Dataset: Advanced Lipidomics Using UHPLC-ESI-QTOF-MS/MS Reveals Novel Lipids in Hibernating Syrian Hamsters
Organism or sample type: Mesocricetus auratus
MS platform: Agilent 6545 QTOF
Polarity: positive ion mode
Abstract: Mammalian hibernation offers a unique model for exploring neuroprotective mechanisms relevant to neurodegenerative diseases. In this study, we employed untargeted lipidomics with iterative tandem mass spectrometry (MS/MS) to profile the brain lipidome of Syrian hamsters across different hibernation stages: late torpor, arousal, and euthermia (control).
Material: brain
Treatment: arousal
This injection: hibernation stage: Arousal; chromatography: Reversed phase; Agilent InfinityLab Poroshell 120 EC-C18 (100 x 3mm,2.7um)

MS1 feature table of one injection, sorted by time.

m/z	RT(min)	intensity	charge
780.631	8.11	9.7e2	-
798.644	8.13	8.5e2	1
846.497	8.13	5.3e2	-
738.624	8.15	1.1e3	1
400.345	8.15	5.8e2	-
385.179	8.15	5.7e2	-
806.649	8.16	9.9e2	1
445.380	8.16	9.2e2	-
110.084	8.16	6.3e2	-
778.610	8.18	2.6e3	1
823.511	8.18	2.3e3	1
782.649	8.18	2.1e3	1
846.642	8.18	8.6e2	-
862.606	8.18	5.1e2	-
824.660	8.20	1.0e3	1
845.493	8.20	8.8e2	-
805.632	8.20	6.1e2	-
386.381	8.20	5.8e2	-
868.462	8.20	5.7e2	-
788.608	8.20	5.3e2	-
761.632	8.21	9.3e2	-
228.179	8.21	7.8e2	-
419.275	8.21	7.0e2	-
228.195	8.21	6.0e2	-
919.501	8.21	5.3e2	-
806.567	8.23	3.2e3	1
449.337	8.23	2.2e3	-
773.580	8.23	1.1e3	-
774.581	8.23	9.5e2	-
850.494	8.23	8.0e2	1
371.163	8.23	7.2e2	-
686.555	8.23	6.6e2	-
1080.452	8.23	6.4e2	-
790.572	8.25	2.9e3	1
892.504	8.25	2.5e3	1
852.489	8.25	1.6e3	1
908.492	8.25	8.6e2	-
1532.066	8.25	6.7e2	1
895.479	8.25	6.6e2	1
756.553	8.25	6.1e2	-
804.493	8.25	5.8e2	-
848.629	8.25	5.3e2	-
765.585	8.25	5.0e2	-
998.448	8.26	2.1e3	1
816.554	8.26	1.6e3	1
760.629	8.26	1.3e3	-
918.499	8.26	1.1e3	-
763.530	8.26	9.4e2	-
234.185	8.26	8.4e2	-
325.228	8.26	7.0e2	-
736.528	8.26	6.6e2	-
393.298	8.26	5.9e2	-
838.710	8.26	5.8e2	-
166.086	8.26	5.7e2	-
725.517	8.28	1.6e3	1
731.606	8.28	9.8e2	1
694.618	8.28	7.8e2	-
130.086	8.30	6.4e2	-
158.998	8.30	5.2e2	-
778.537	8.31	1.5e3	1
131.162	8.31	8.2e2	-
170.998	8.31	7.1e2	-
110.084	8.31	6.4e2	-
608.572	8.33	1.0e3	1
820.585	8.35	4.2e3	1
378.329	8.35	5.4e2	-
202.962	8.36	5.8e2	-
579.535	8.38	2.1e3	1
774.645	8.38	2.0e3	1
629.549	8.38	9.8e2	1
178.125	8.40	1.1e3	-
898.565	8.40	5.4e2	-
455.348	8.40	5.2e2	-
230.957	8.41	1.1e3	-
206.914	8.41	7.3e2	-
861.544	8.41	6.8e2	-
598.628	8.41	5.9e2	-
357.147	8.41	5.8e2	-
246.927	8.41	5.5e2	-
116.107	8.41	5.1e2	-
810.523	8.43	1.5e3	-
213.009	8.43	1.3e3	-
132.102	8.43	5.8e2	-
796.585	8.45	3.6e3	1
692.558	8.45	1.2e3	1
477.310	8.45	5.6e2	-
792.553	8.46	2.1e3	1
765.523	8.46	1.6e3	-
148.954	8.46	9.7e2	-
716.553	8.46	8.9e2	-
268.998	8.46	7.1e2	-
655.565	8.46	6.4e2	-
382.281	8.46	5.9e2	-
790.542	8.48	2.2e3	-
816.591	8.48	1.9e3	1
461.286	8.48	1.3e3	-
800.660	8.48	1.0e3	1
850.558	8.48	7.5e2	-
252.159	8.48	6.4e2	-
122.054	8.48	5.2e2	-
